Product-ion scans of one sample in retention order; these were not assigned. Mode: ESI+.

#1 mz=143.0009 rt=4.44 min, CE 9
- mz = 100.0352 ab = 1286
- mz = 100.9321 ab = 2578
- mz = 112.0554 ab = 1243
- mz = 112.8901 ab = 1175
- mz = 114.0905 ab = 2585
- mz = 115.0523 ab = 9999
- mz = 117.0678 ab = 1730
- mz = 126.0192 ab = 2197
- mz = 127.0251 ab = 2929
- mz = 143.0006 ab = 4379

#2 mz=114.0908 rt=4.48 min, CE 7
- mz = 113.0219 ab = 92
- mz = 113.0482 ab = 122
- mz = 114.0360 ab = 54
- mz = 114.0906 ab = 9999
- mz = 114.1236 ab = 60

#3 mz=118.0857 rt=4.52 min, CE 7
- mz = 101.0175 ab = 66
- mz = 118.0855 ab = 9999

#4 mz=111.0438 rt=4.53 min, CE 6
- mz = 110.0771 ab = 93
- mz = 110.4867 ab = 188
- mz = 111.0436 ab = 9999
- mz = 111.0783 ab = 951

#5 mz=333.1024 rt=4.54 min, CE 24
- mz = 115.0540 ab = 156
- mz = 121.1009 ab = 236
- mz = 144.1025 ab = 176
- mz = 153.0370 ab = 181
- mz = 230.0452 ab = 3498
- mz = 231.0462 ab = 297
- mz = 313.0773 ab = 179
- mz = 333.1018 ab = 9999

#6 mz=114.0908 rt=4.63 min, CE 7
- mz = 114.0908 ab = 9999
- mz = 114.1309 ab = 138
- mz = 114.1508 ab = 81

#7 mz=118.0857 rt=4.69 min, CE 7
- mz = 117.0687 ab = 94
- mz = 118.0854 ab = 9999

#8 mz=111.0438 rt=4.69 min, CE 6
- mz = 110.0369 ab = 69
- mz = 111.0440 ab = 9999
- mz = 111.0787 ab = 590
- mz = 111.4406 ab = 103

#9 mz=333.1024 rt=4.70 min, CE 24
- mz = 177.1582 ab = 161
- mz = 227.1165 ab = 182
- mz = 230.0448 ab = 3806
- mz = 231.0512 ab = 323
- mz = 259.0839 ab = 338
- mz = 333.1026 ab = 9999

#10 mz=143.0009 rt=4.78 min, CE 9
- mz = 113.9296 ab = 6336
- mz = 114.0474 ab = 4530
- mz = 114.9829 ab = 3087
- mz = 115.0527 ab = 7845
- mz = 117.0710 ab = 9999
- mz = 124.1202 ab = 3902
- mz = 125.0921 ab = 7223
- mz = 126.9662 ab = 4795
- mz = 130.0730 ab = 4208
- mz = 141.0667 ab = 4087

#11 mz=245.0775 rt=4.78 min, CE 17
- mz = 102.0910 ab = 9999
- mz = 105.0326 ab = 880
- mz = 123.1135 ab = 579
- mz = 129.0895 ab = 637
- mz = 136.0464 ab = 1150
- mz = 144.0781 ab = 1510
- mz = 146.0588 ab = 1346
- mz = 170.0584 ab = 823
- mz = 188.0677 ab = 1155
- mz = 189.0519 ab = 536

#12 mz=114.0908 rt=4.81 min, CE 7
- mz = 113.0603 ab = 98
- mz = 114.0658 ab = 264
- mz = 114.0903 ab = 9999

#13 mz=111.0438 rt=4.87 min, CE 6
- mz = 111.0434 ab = 9999
- mz = 111.0786 ab = 917
- mz = 111.1320 ab = 59

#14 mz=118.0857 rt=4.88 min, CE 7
- mz = 115.0548 ab = 168
- mz = 118.0854 ab = 9999

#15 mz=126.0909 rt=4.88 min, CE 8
- mz = 124.9519 ab = 72
- mz = 125.0220 ab = 176
- mz = 125.0926 ab = 333
- mz = 125.1061 ab = 1290
- mz = 126.0907 ab = 9999

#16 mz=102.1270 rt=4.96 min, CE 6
- mz = 102.0431 ab = 99
- mz = 102.0907 ab = 500
- mz = 102.1271 ab = 9999

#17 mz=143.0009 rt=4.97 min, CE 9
- mz = 102.1290 ab = 451
- mz = 111.0252 ab = 892
- mz = 111.9818 ab = 1038
- mz = 115.0511 ab = 532
- mz = 117.0705 ab = 710
- mz = 125.0259 ab = 726
- mz = 126.0208 ab = 594
- mz = 126.0914 ab = 9999
- mz = 128.0620 ab = 1535
- mz = 143.0034 ab = 722

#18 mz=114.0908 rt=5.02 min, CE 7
- mz = 112.9993 ab = 127
- mz = 113.0604 ab = 229
- mz = 114.0152 ab = 288
- mz = 114.0629 ab = 96
- mz = 114.0904 ab = 9999

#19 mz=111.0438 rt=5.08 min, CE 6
- mz = 111.0201 ab = 145
- mz = 111.0439 ab = 9999
- mz = 111.0819 ab = 206

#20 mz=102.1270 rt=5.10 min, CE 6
- mz = 102.0569 ab = 398
- mz = 102.0903 ab = 315
- mz = 102.1272 ab = 9999

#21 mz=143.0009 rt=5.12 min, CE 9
- mz = 114.0887 ab = 7356
- mz = 116.0573 ab = 7480
- mz = 118.0619 ab = 5482
- mz = 125.9857 ab = 5157
- mz = 126.0973 ab = 6577
- mz = 127.0522 ab = 6242
- mz = 128.0610 ab = 9999
- mz = 128.9623 ab = 3790
- mz = 141.0706 ab = 8321
- mz = 143.0000 ab = 8532

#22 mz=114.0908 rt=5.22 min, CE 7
- mz = 100.9409 ab = 904
- mz = 114.0907 ab = 9999

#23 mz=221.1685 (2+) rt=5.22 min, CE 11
- mz = 102.0909 ab = 9999
- mz = 123.1164 ab = 6850
- mz = 124.1189 ab = 806
- mz = 149.0228 ab = 6943
- mz = 177.0528 ab = 1184
- mz = 221.1679 ab = 7875
- mz = 223.1332 ab = 1494
- mz = 258.1685 ab = 7465
- mz = 302.1937 ab = 1015
- mz = 380.2751 ab = 793

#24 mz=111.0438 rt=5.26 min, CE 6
- mz = 110.0597 ab = 156
- mz = 110.1031 ab = 205
- mz = 111.0438 ab = 9999
- mz = 111.0800 ab = 450

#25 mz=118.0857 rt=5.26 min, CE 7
- mz = 118.0856 ab = 9999
- mz = 118.1261 ab = 63

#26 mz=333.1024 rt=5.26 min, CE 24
- mz = 111.0440 ab = 173
- mz = 124.0848 ab = 188
- mz = 129.0691 ab = 236
- mz = 210.0351 ab = 198
- mz = 219.0712 ab = 198
- mz = 230.0444 ab = 4123
- mz = 231.0476 ab = 644
- mz = 231.0594 ab = 376
- mz = 333.1021 ab = 9999

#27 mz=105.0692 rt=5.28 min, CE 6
- mz = 103.0538 ab = 668
- mz = 105.0690 ab = 9999

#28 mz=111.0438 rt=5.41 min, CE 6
- mz = 110.0589 ab = 84
- mz = 111.0436 ab = 9999
- mz = 111.0804 ab = 485
- mz = 111.1026 ab = 93

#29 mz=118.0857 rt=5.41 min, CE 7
- mz = 104.0621 ab = 206
- mz = 118.0857 ab = 9999

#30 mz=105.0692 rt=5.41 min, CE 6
- mz = 103.0534 ab = 696
- mz = 105.0691 ab = 9999

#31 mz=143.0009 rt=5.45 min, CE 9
- mz = 100.0352 ab = 2353
- mz = 101.0409 ab = 1099
- mz = 101.9616 ab = 3453
- mz = 115.0546 ab = 9270
- mz = 116.0608 ab = 3891
- mz = 127.0512 ab = 1106
- mz = 128.0462 ab = 1270
- mz = 128.0609 ab = 9999
- mz = 129.0650 ab = 2044
- mz = 141.0669 ab = 3117

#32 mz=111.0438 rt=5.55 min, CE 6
- mz = 111.0145 ab = 88
- mz = 111.0439 ab = 9999
- mz = 111.0766 ab = 148
- mz = 111.1026 ab = 94

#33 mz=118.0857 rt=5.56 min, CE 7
- mz = 101.0199 ab = 75
- mz = 118.0854 ab = 9999

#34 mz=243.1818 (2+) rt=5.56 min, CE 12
- mz = 102.0909 ab = 9999
- mz = 123.1164 ab = 3061
- mz = 243.1821 ab = 2468
- mz = 302.1948 ab = 3059
- mz = 303.1987 ab = 405
- mz = 424.3014 ab = 440

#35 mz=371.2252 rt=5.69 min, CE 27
- mz = 105.0675 ab = 1765
- mz = 117.0517 ab = 2210
- mz = 123.1136 ab = 1889
- mz = 131.0676 ab = 1246
- mz = 133.0864 ab = 9999
- mz = 134.0903 ab = 1598
- mz = 208.1323 ab = 1047
- mz = 231.8369 ab = 1940
- mz = 254.1221 ab = 1440
- mz = 302.1356 ab = 2251

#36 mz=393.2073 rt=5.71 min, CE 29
- mz = 149.0227 ab = 1593
- mz = 161.0935 ab = 291
- mz = 177.0883 ab = 1124
- mz = 178.0902 ab = 705
- mz = 207.0947 ab = 296
- mz = 302.1864 ab = 428
- mz = 312.1062 ab = 276
- mz = 376.2551 ab = 575
- mz = 377.2594 ab = 344
- mz = 393.2069 ab = 9999

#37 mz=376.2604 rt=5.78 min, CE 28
- mz = 126.0536 ab = 554
- mz = 191.1167 ab = 520
- mz = 209.1277 ab = 1752
- mz = 218.1274 ab = 1394
- mz = 275.1735 ab = 976
- mz = 292.2003 ab = 3288
- mz = 293.1840 ab = 2219
- mz = 302.1840 ab = 3086
- mz = 303.1882 ab = 606
- mz = 376.2578 ab = 9999

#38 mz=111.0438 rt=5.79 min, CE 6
- mz = 111.0437 ab = 9999
- mz = 111.0795 ab = 341

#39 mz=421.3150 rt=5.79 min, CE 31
- mz = 292.2010 ab = 870
- mz = 293.1852 ab = 887
- mz = 302.1835 ab = 1357
- mz = 376.2576 ab = 9999
- mz = 377.2601 ab = 3557

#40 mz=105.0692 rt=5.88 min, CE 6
- mz = 103.0534 ab = 2946
- mz = 105.0687 ab = 9999

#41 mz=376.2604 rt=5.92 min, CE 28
- mz = 125.0702 ab = 683
- mz = 126.0549 ab = 564
- mz = 209.1274 ab = 2903
- mz = 218.1277 ab = 885
- mz = 275.1737 ab = 1124
- mz = 292.2009 ab = 3513
- mz = 293.1866 ab = 1918
- mz = 302.1851 ab = 4145
- mz = 303.1871 ab = 533
- mz = 376.2582 ab = 9999

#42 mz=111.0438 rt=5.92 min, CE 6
- mz = 110.0588 ab = 65
- mz = 111.0437 ab = 9999
- mz = 111.0804 ab = 320
- mz = 111.1219 ab = 91

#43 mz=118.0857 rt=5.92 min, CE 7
- mz = 105.0682 ab = 123
- mz = 118.0855 ab = 9999

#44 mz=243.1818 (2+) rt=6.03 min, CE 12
- mz = 102.0910 ab = 9999
- mz = 123.1143 ab = 2658
- mz = 128.1029 ab = 1631
- mz = 193.1347 ab = 2695
- mz = 193.6373 ab = 1693
- mz = 202.1043 ab = 2605
- mz = 215.1498 ab = 1752
- mz = 224.1686 ab = 2248
- mz = 243.1781 ab = 3833
- mz = 302.1944 ab = 3515

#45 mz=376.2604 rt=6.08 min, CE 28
- mz = 125.0694 ab = 576
- mz = 126.0535 ab = 457
- mz = 209.1274 ab = 2275
- mz = 218.1270 ab = 876
- mz = 275.1738 ab = 1194
- mz = 292.2003 ab = 3559
- mz = 293.1859 ab = 2108
- mz = 302.1847 ab = 4602
- mz = 303.1870 ab = 468
- mz = 376.2585 ab = 9999

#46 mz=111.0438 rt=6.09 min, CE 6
- mz = 110.0662 ab = 138
- mz = 111.0431 ab = 9999
- mz = 111.0800 ab = 209

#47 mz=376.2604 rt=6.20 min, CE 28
- mz = 125.0693 ab = 269
- mz = 126.0552 ab = 278
- mz = 209.1268 ab = 1564
- mz = 218.1280 ab = 502
- mz = 275.1738 ab = 1207
- mz = 292.1993 ab = 2717
- mz = 293.1841 ab = 1429
- mz = 302.1846 ab = 4497
- mz = 303.1883 ab = 375
- mz = 376.2576 ab = 9999

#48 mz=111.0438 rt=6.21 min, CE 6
- mz = 110.0589 ab = 208
- mz = 111.0433 ab = 9999
- mz = 111.0787 ab = 172

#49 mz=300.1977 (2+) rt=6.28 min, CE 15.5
- mz = 102.0909 ab = 9999
- mz = 123.1157 ab = 4646
- mz = 159.0658 ab = 2929
- mz = 193.1367 ab = 2946
- mz = 196.5855 ab = 1371
- mz = 202.1048 ab = 1628
- mz = 216.1219 ab = 4965
- mz = 300.1985 ab = 1739
- mz = 302.1971 ab = 1404
- mz = 416.2227 ab = 829

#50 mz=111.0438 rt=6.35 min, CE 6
- mz = 111.0430 ab = 9999
- mz = 111.0805 ab = 211

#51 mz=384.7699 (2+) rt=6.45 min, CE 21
- mz = 102.0910 ab = 9999
- mz = 123.1162 ab = 1457
- mz = 145.0488 ab = 884
- mz = 202.1063 ab = 1954
- mz = 228.1206 ab = 624
- mz = 234.1741 ab = 746
- mz = 284.1819 ab = 1755
- mz = 386.2817 ab = 738
- mz = 402.2119 ab = 718
- mz = 585.3715 ab = 1033

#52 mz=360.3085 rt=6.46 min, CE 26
- mz = 102.0896 ab = 3820
- mz = 107.0834 ab = 6069
- mz = 111.0812 ab = 3508
- mz = 113.0568 ab = 2859
- mz = 114.0885 ab = 2922
- mz = 135.1139 ab = 9999
- mz = 145.1038 ab = 2822
- mz = 229.1203 ab = 2763
- mz = 275.0507 ab = 2854
- mz = 313.2119 ab = 4377

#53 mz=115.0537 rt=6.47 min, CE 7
- mz = 101.0584 ab = 112
- mz = 115.0537 ab = 9999

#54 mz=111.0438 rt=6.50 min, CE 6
- mz = 111.0440 ab = 9999
- mz = 111.0799 ab = 319

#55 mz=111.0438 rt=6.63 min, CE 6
- mz = 110.9558 ab = 234
- mz = 110.9952 ab = 93
- mz = 111.0439 ab = 9999
- mz = 111.0804 ab = 479
- mz = 111.1030 ab = 76

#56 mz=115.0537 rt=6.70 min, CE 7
- mz = 113.9620 ab = 115
- mz = 114.0895 ab = 284
- mz = 114.1263 ab = 190
- mz = 115.0541 ab = 9999
- mz = 115.0918 ab = 363

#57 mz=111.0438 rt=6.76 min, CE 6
- mz = 110.0698 ab = 70
- mz = 111.0436 ab = 9999
- mz = 111.0814 ab = 435
- mz = 111.1026 ab = 50

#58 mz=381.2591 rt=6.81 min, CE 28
- mz = 127.0365 ab = 600
- mz = 129.0499 ab = 599
- mz = 151.1088 ab = 475
- mz = 152.1130 ab = 593
- mz = 171.0613 ab = 9999
- mz = 172.0640 ab = 1108
- mz = 173.0771 ab = 2488
- mz = 174.0792 ab = 912
- mz = 321.2419 ab = 453
- mz = 381.2598 ab = 9242

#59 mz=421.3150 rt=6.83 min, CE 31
- mz = 119.0484 ab = 1434
- mz = 119.0840 ab = 695
- mz = 120.0494 ab = 452
- mz = 135.1134 ab = 543
- mz = 159.0803 ab = 739
- mz = 209.1263 ab = 928
- mz = 292.1993 ab = 1101
- mz = 302.1853 ab = 2425
- mz = 376.2574 ab = 9999
- mz = 377.2601 ab = 3554

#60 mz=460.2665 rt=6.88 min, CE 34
- mz = 107.0847 ab = 2697
- mz = 119.0855 ab = 9999
- mz = 120.0873 ab = 859
- mz = 135.0782 ab = 1964

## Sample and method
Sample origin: Homo sapiens
Acquired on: Agilent 6550 QTOF
Clinical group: unexplained infertility
Material: follicular fluid
Method: RPLC positive mode
This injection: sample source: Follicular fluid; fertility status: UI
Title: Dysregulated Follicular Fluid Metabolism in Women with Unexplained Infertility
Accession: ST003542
